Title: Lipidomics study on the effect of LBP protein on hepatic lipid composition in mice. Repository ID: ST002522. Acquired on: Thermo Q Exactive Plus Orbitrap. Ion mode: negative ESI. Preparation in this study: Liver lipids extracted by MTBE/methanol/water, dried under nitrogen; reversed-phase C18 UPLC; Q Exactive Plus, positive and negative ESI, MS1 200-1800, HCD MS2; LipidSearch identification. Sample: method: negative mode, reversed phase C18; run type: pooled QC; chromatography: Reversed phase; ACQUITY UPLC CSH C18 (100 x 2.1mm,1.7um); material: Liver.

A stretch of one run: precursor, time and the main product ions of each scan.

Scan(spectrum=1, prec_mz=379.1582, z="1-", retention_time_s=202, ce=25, masses=np.array([99.925,100.933,115.920,116.928,117.935,174.955,227.785,229.017,317.157,335.168,361.148,367.156,375.128,379.158]), heights=np.array([18,3,8,27,1,2,1,1,2,3,2,2,4,100]))

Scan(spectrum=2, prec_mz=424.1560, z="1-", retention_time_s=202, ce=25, masses=np.array([99.925,100.933,115.920,116.928,144.922,336.186,375.125,379.158,380.174,393.137]), heights=np.array([84,10,89,18,32,2,3,100,2,5]))

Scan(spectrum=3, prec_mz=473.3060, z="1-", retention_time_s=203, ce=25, masses=np.array([129.070,168.043,217.054,301.202,301.243,473.304]), heights=np.array([1,1,7,3,3,100]))

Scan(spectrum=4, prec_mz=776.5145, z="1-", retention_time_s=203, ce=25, masses=np.array([128.132,248.274,281.248,301.235,335.047,476.900,708.489,776.513]), heights=np.array([2,2,3,5,2,2,25,100]))

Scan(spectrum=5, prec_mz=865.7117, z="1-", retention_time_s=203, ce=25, masses=np.array([110.924,226.799,301.204,301.237,312.348,323.240,413.148,828.628]), heights=np.array([39,100,35,36,30,39,32,32]))

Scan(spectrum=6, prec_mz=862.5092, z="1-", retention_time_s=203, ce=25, masses=np.array([110.932,196.038,283.264,462.299,480.310,825.480,862.514]), heights=np.array([21,25,100,22,39,21,44]))

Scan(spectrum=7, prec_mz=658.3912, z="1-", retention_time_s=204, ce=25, masses=np.array([99.925,115.920,116.928,375.127,379.158,393.137]), heights=np.array([6,4,11,3,100,3]))

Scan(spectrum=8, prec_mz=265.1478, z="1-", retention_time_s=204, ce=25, masses=np.array([96.959,265.148]), heights=np.array([6,100]))

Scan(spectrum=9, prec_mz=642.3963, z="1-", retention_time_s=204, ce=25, masses=np.array([99.925,115.920,116.927,279.233,344.147,362.155,395.153,642.396]), heights=np.array([12,2,2,11,2,76,11,100]))

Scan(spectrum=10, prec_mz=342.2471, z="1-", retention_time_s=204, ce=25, masses=np.array([99.925,142.107,226.965,227.919,280.944,301.217,312.254,322.031]), heights=np.array([96,36,40,100,36,61,93,34]))

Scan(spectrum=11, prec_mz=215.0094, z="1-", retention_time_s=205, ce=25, masses=np.array([214.960,215.009,215.128]), heights=np.array([1,100,1]))

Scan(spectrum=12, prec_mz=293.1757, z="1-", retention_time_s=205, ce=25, masses=np.array([96.959,193.159,220.146,221.154,236.105,249.186,293.178]), heights=np.array([3,6,18,74,100,4,88]))

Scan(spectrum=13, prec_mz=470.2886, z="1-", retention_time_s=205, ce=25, masses=np.array([147.044,164.071,402.301,470.288]), heights=np.array([2,13,100,4]))

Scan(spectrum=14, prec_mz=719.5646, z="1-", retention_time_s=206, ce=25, masses=np.array([112.984,228.105,255.233,281.212,281.248,282.252,301.234,307.265,719.567]), heights=np.array([2,3,5,3,100,5,2,5,32]))

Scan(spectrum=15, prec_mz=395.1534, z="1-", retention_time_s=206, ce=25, masses=np.array([115.920,116.928,132.034,146.938,174.956,190.928,242.944,255.235,283.242,327.232,363.164,377.144,378.151,395.153]), heights=np.array([14,3,2,5,11,13,3,2,4,8,7,5,3,100]))

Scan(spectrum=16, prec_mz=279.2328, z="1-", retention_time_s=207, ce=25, masses=np.array([279.160,279.233]), heights=np.array([1,100]))

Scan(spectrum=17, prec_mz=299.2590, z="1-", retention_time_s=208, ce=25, masses=np.array([75.026,112.984,187.940,226.765,231.000,231.932,239.042,299.259]), heights=np.array([1,1,3,1,1,1,1,100]))

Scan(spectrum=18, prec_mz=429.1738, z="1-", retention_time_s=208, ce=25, masses=np.array([99.007,99.925,100.932,115.920,116.927,117.936,164.071,239.001,255.233,279.033,301.212,411.162,425.143,429.174]), heights=np.array([3,89,8,90,46,3,4,6,4,3,4,14,13,100]))

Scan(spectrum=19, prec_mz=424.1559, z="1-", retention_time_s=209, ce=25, masses=np.array([99.925,100.933,115.920,116.927,144.923,379.158,393.139]), heights=np.array([87,8,94,18,33,100,3]))

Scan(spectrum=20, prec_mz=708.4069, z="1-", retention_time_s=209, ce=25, masses=np.array([99.925,115.920,116.927,239.003,301.205,301.240,375.126,379.158,393.136,411.163,425.147,429.174]), heights=np.array([22,21,18,2,3,2,2,100,3,6,4,52]))

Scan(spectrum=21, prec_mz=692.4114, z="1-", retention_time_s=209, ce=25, masses=np.array([99.925,115.920,116.928,255.234,281.249,301.215,362.156,394.160,395.153,412.171,426.150,578.277,646.615,692.413]), heights=np.array([28,8,7,12,21,8,36,8,27,39,11,14,8,100]))

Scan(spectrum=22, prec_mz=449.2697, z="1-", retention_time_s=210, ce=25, masses=np.array([118.899,119.898,143.812,193.033,193.053,301.213,301.246,344.882,381.160,381.322,403.261,421.030]), heights=np.array([19,12,8,8,57,17,11,9,18,42,100,9]))

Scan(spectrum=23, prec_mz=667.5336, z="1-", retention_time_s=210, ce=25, masses=np.array([115.920,164.955,207.005,255.233,301.215,363.161,427.320,602.277,667.535]), heights=np.array([5,4,4,100,11,9,4,4,30]))

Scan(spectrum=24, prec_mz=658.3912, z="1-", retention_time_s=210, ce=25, masses=np.array([99.925,115.920,116.928,375.127,379.158,393.138]), heights=np.array([8,4,10,2,100,4]))

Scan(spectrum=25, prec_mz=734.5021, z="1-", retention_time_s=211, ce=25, masses=np.array([99.925,116.927,121.064,255.231,287.079,301.220,379.160,389.751,455.190,508.283,560.864,734.504]), heights=np.array([5,3,3,4,3,9,12,4,6,6,3,100]))

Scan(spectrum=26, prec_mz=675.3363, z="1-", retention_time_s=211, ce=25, masses=np.array([94.883,100.932,115.920,154.893,158.975,174.956,301.227,539.146]), heights=np.array([3,10,96,3,100,7,9,5]))

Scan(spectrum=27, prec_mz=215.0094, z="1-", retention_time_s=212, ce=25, masses=np.array([214.961,214.970,215.009,215.048,215.058,215.128]), heights=np.array([1,1,100,1,1,1]))

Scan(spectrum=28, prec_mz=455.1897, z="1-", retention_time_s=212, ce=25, masses=np.array([99.925,115.920,116.928,143.186,160.891,172.954,255.232,280.040,283.262,301.226,423.123,437.179,451.157,455.189]), heights=np.array([100,63,47,6,8,9,6,7,9,10,71,7,14,92]))

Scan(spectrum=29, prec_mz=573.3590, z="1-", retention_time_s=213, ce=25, masses=np.array([103.230,110.922,231.392,274.541,277.124,366.732]), heights=np.array([29,36,27,29,100,31]))

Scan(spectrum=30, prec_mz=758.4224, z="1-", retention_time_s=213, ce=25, masses=np.array([99.925,115.920,116.927,228.086,239.001,301.240,403.160,411.167,423.424,425.142,429.174,429.241,443.152,520.809]), heights=np.array([30,31,16,4,4,3,3,11,2,8,100,4,3,3]))

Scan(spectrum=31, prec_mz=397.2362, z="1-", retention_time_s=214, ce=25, masses=np.array([90.933,92.951,118.987,146.923,192.928,226.857,231.211,285.258,301.226,329.248,329.675,348.170,397.231]), heights=np.array([7,5,4,13,12,14,6,36,9,100,4,4,53]))

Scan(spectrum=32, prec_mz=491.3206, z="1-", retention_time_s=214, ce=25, masses=np.array([117.855,162.892,210.948,222.137,283.263,297.280,463.195,491.322]), heights=np.array([5,13,13,6,19,18,11,100]))

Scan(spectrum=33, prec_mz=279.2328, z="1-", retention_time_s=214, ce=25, masses=np.array([279.161,279.233,279.305]), heights=np.array([1,100,1]))

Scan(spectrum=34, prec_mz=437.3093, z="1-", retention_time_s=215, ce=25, masses=np.array([110.936,116.109,144.859,144.899,164.927,171.118,255.234,301.208,437.310]), heights=np.array([2,2,2,2,2,2,2,4,100]))

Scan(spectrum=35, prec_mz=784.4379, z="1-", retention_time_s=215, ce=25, masses=np.array([99.925,115.920,116.927,125.169,175.098,230.068,255.234,273.039,429.174,455.189,724.453]), heights=np.array([80,64,29,13,14,15,30,19,100,77,18]))

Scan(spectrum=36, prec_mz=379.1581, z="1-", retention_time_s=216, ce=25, masses=np.array([99.925,100.932,115.920,116.927,174.955,242.943,317.157,322.088,335.169,349.147,361.147,367.158,375.126,379.158]), heights=np.array([18,3,9,26,8,1,2,1,3,1,2,2,4,100]))

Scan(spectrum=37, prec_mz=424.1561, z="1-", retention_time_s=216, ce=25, masses=np.array([99.925,100.933,115.920,116.927,118.899,144.922,169.193,319.748,343.661,375.126,379.158,388.168,393.140]), heights=np.array([89,8,79,19,19,34,3,3,3,3,100,5,8]))

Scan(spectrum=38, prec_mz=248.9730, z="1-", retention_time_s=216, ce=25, masses=np.array([112.985,180.911,248.973]), heights=np.array([7,1,100]))

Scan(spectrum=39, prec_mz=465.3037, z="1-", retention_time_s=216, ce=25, masses=np.array([96.959,140.011,192.927,196.037,208.251,268.272,301.229,329.248,397.236,434.482,465.305]), heights=np.array([1,1,1,2,1,1,1,1,1,1,100]))

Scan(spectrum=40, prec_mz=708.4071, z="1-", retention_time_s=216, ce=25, masses=np.array([99.925,115.920,116.928,239.003,301.218,335.174,379.158,379.213,393.133,403.169,405.174,411.166,425.142,429.174]), heights=np.array([24,21,24,2,8,3,100,5,4,5,8,5,6,56]))

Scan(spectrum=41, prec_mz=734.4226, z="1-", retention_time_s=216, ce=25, masses=np.array([99.925,115.920,116.928,227.004,301.211,301.242,379.160,401.147,405.174,411.162,419.153,425.144,429.174,455.190]), heights=np.array([36,31,26,10,5,3,20,5,100,6,8,4,64,10]))

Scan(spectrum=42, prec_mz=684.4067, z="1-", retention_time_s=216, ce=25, masses=np.array([93.081,99.925,115.920,116.928,176.071,283.264,301.231,368.252,379.158,405.174,419.155,480.308,548.293,637.201]), heights=np.array([3,16,10,14,3,5,5,3,100,75,4,15,3,3]))

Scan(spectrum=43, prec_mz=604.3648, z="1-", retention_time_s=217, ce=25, masses=np.array([110.935,216.133,301.225,319.891]), heights=np.array([43,43,100,46]))

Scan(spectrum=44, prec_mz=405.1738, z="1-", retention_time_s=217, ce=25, masses=np.array([99.925,100.932,115.920,116.927,268.040,276.046,285.044,294.056,295.064,343.173,361.182,387.163,401.142,405.174]), heights=np.array([35,3,20,33,1,2,2,5,1,1,2,4,9,100]))

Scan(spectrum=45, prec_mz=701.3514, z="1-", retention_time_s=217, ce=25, masses=np.array([99.925,100.933,115.920,158.952,158.975,174.957]), heights=np.array([3,10,100,2,85,2]))

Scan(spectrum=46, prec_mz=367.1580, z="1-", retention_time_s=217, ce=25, masses=np.array([99.925,100.932,115.919,116.928,299.258,301.206,323.168,349.100,355.158,367.158]), heights=np.array([7,1,8,26,1,2,2,1,3,100]))

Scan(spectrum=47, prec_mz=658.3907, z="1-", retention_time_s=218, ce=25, masses=np.array([99.924,116.928,169.945,226.837,301.229,332.694,379.158,437.711,480.301]), heights=np.array([6,12,3,5,5,2,100,3,3]))

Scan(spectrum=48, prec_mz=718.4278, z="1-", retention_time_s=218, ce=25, masses=np.array([99.925,115.919,116.927,174.956,190.854,231.072,301.206,301.243,316.222,388.170,412.174,421.167,691.384,718.428]), heights=np.array([31,11,11,15,8,8,17,15,8,35,31,16,9,100]))

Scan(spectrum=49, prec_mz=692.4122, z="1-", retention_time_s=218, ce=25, masses=np.array([99.924,115.920,170.195,301.223,362.155,388.172,395.153,412.170,426.149,646.610,692.415]), heights=np.array([47,18,14,36,37,21,24,38,19,17,100]))

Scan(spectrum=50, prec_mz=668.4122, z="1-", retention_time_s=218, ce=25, masses=np.array([99.925,115.920,116.927,227.909,227.930,255.231,301.216,305.246,342.188,362.155,388.171,395.153,529.300,668.412]), heights=np.array([14,11,6,7,5,9,8,6,5,37,41,11,5,100]))

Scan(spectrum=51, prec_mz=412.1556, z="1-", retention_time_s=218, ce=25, masses=np.array([87.871,92.078,99.925,115.920,144.922,155.951,367.159]), heights=np.array([21,19,73,74,35,37,100]))

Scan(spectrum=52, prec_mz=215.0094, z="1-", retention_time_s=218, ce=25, masses=np.array([214.960,215.009,215.127]), heights=np.array([1,100,1]))

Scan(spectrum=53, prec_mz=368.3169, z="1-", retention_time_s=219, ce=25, masses=np.array([92.077,99.925,116.927,130.086,227.209,324.327,368.317]), heights=np.array([1,9,2,41,1,3,100]))

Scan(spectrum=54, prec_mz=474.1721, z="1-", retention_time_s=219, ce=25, masses=np.array([99.925,115.920,116.928,118.899,136.025,144.923,164.069,260.778,273.075,301.220,406.174,428.316,429.175,430.190]), heights=np.array([82,100,12,31,11,30,11,11,11,23,33,35,44,11]))

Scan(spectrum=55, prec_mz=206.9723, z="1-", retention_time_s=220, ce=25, masses=np.array([118.992,121.028,139.006,161.045,162.982,163.004,163.112,174.858,206.973]), heights=np.array([13,6,2,5,100,5,5,3,47]))

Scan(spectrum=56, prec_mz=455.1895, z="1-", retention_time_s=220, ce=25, masses=np.array([99.925,115.920,116.927,172.954,226.797,257.011,267.034,280.040,301.211,347.096,423.121,437.176,451.159,455.189]), heights=np.array([100,54,49,9,12,4,9,7,5,5,16,5,25,75]))

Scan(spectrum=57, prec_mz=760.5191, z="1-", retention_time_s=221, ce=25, masses=np.array([99.925,115.920,116.927,229.245,301.207,405.173,455.191,603.588,760.519]), heights=np.array([5,2,2,3,2,11,4,2,100]))

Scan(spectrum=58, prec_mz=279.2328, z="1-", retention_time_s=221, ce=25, masses=np.array([243.062,279.233]), heights=np.array([1,100]))

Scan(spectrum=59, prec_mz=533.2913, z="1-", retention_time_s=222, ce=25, masses=np.array([465.304,465.382,533.287]), heights=np.array([100,2,6]))

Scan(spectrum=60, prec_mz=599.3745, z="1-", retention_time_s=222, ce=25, masses=np.array([210.817,268.094,277.122,283.266]), heights=np.array([22,22,100,21]))

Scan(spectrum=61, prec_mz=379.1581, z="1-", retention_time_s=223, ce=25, masses=np.array([99.925,100.932,115.920,116.927,174.955,229.017,242.943,317.156,335.168,349.147,361.149,367.158,375.127,379.158]), heights=np.array([19,1,10,26,10,1,2,1,3,1,2,2,4,100]))

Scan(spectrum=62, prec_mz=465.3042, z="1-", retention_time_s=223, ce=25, masses=np.array([96.959,465.304]), heights=np.array([5,100]))

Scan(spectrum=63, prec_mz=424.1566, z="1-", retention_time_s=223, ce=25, masses=np.array([81.005,99.925,115.920,116.927,118.899,144.893,144.922,301.207,379.158,388.172]), heights=np.array([7,92,98,19,56,6,37,9,100,18]))

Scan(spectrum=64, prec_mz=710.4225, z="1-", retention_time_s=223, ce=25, masses=np.array([84.041,99.925,115.920,116.928,227.013,294.057,301.221,361.183,387.164,401.145,405.174,419.154,466.314,634.579]), heights=np.array([2,13,7,9,4,2,5,3,3,5,100,7,2,2]))

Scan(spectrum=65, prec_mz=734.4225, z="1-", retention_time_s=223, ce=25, masses=np.array([92.892,99.925,115.920,116.928,155.152,174.957,301.225,379.158,405.174,419.153,429.174,455.192,577.774]), heights=np.array([8,29,29,21,8,8,11,20,100,7,66,12,8]))

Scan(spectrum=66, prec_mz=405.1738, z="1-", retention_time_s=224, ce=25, masses=np.array([99.925,100.932,115.920,116.928,276.045,285.044,294.055,301.211,361.184,369.153,387.164,399.123,401.143,405.174]), heights=np.array([31,3,16,30,1,2,4,1,2,1,5,1,7,100]))

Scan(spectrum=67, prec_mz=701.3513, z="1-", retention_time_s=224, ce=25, masses=np.array([99.925,100.932,115.920,158.975,301.224]), heights=np.array([3,10,100,95,5]))

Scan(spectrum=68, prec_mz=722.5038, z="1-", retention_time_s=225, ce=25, masses=np.array([90.032,170.906,171.102,191.083,283.264,301.218,662.446,722.504]), heights=np.array([1,1,2,1,1,2,1,100]))

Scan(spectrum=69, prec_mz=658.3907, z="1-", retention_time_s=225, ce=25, masses=np.array([99.925,115.920,116.928,153.086,267.863,301.194,301.232,342.972,379.158,393.134,415.282,480.301,523.574,576.410]), heights=np.array([8,5,9,3,4,4,7,3,100,5,4,4,3,4]))

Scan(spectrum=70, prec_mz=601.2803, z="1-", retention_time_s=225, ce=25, masses=np.array([226.845,226.868,301.223,465.304,484.011,507.293,533.293]), heights=np.array([10,8,9,100,5,15,29]))

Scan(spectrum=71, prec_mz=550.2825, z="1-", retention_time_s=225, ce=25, masses=np.array([206.100,287.170,465.304,465.381,466.307,533.430,550.281]), heights=np.array([2,3,100,3,13,2,83]))

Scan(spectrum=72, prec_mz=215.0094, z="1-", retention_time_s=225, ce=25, masses=np.array([215.009,215.048,215.058,215.127]), heights=np.array([100,1,1,1]))

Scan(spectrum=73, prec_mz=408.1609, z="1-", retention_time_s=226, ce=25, masses=np.array([99.925,100.925,115.920,116.928,301.224,346.160,362.152,364.172,378.150,382.181]), heights=np.array([100,27,52,72,47,38,23,62,36,75]))

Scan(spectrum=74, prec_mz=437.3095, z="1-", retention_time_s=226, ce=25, masses=np.array([118.984,168.034,222.060,369.320,434.811,437.310]), heights=np.array([4,4,4,9,5,100]))

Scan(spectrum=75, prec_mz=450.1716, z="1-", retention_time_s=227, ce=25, masses=np.array([76.012,99.925,100.933,115.920,116.927,144.922,253.216,301.213,386.890,405.174,419.157]), heights=np.array([6,86,10,100,16,37,8,9,6,87,8]))

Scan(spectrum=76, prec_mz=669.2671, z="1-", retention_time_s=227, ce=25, masses=np.array([112.985,126.904,255.231,301.225,389.173,395.151,465.304,533.292]), heights=np.array([3,3,5,7,4,3,100,32]))

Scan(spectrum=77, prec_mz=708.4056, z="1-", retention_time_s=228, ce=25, masses=np.array([88.903,99.925,110.089,115.920,116.927,120.035,144.888,149.981,200.226,271.043,379.158,403.160,405.175,429.173]), heights=np.array([23,41,23,41,36,22,32,23,22,27,100,77,68,54]))

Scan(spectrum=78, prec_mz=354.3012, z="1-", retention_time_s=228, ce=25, masses=np.array([88.039,99.924,105.952,110.926,116.071,156.012,301.224,354.301]), heights=np.array([36,10,3,3,4,2,5,100]))

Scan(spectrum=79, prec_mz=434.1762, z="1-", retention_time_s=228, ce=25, masses=np.array([99.924,115.919,224.155,297.983]), heights=np.array([65,72,52,100]))

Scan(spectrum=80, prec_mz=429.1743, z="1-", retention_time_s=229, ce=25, masses=np.array([99.925,100.925,100.932,115.920,116.927,164.071,165.074,229.240,301.234,411.162,425.141,429.173]), heights=np.array([83,10,9,100,41,10,9,9,7,6,17,96]))

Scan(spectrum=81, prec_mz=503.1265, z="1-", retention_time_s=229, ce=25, masses=np.array([223.813,251.059,281.070,301.210,312.792]), heights=np.array([12,100,85,13,13]))

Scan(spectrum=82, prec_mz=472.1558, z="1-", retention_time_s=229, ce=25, masses=np.array([99.924,106.055,115.919,144.894,215.137,234.789]), heights=np.array([91,43,100,43,42,38]))

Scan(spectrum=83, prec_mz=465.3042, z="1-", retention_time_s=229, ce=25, masses=np.array([96.959,465.304]), heights=np.array([6,100]))

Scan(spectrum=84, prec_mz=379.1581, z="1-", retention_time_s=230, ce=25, masses=np.array([99.925,100.932,115.920,116.927,174.955,226.965,242.943,317.160,335.169,349.148,361.147,367.158,375.125,379.158]), heights=np.array([20,2,10,27,6,1,1,1,3,1,1,2,3,100]))

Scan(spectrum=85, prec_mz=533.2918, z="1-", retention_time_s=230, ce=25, masses=np.array([96.959,465.304,533.292]), heights=np.array([3,100,7]))

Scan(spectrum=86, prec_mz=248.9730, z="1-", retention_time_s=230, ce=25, masses=np.array([112.985,227.792,227.817,248.973]), heights=np.array([3,1,1,100]))

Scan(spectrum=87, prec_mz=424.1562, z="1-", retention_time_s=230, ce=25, masses=np.array([99.925,100.933,115.920,116.927,118.898,120.896,144.922,227.775,379.158,388.169]), heights=np.array([85,8,81,20,13,6,37,12,100,5]))

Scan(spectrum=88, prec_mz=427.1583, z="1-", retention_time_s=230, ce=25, masses=np.array([99.925,100.933,115.920,116.927,142.943,147.841,184.853,220.990,239.000,255.233,301.215,409.148,423.123,427.158]), heights=np.array([97,12,100,49,9,6,8,6,13,37,13,11,14,78]))

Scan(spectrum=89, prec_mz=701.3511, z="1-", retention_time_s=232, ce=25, masses=np.array([100.933,115.920,132.984,158.975,301.226,589.705]), heights=np.array([7,100,6,73,13,7]))

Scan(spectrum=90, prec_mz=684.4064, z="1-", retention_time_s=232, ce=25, masses=np.array([99.925,115.919,116.928,283.265,301.200,301.235,379.158,405.173,465.302,480.311,582.588]), heights=np.array([20,16,23,13,17,30,100,74,17,23,11]))

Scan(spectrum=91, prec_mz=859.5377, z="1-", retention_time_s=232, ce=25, masses=np.array([205.157,221.117,264.725,277.181,301.235,333.171,389.234,531.612,551.339,607.299,607.402,641.366,710.081,859.536]), heights=np.array([8,12,7,26,9,13,9,7,27,9,18,29,7,100]))
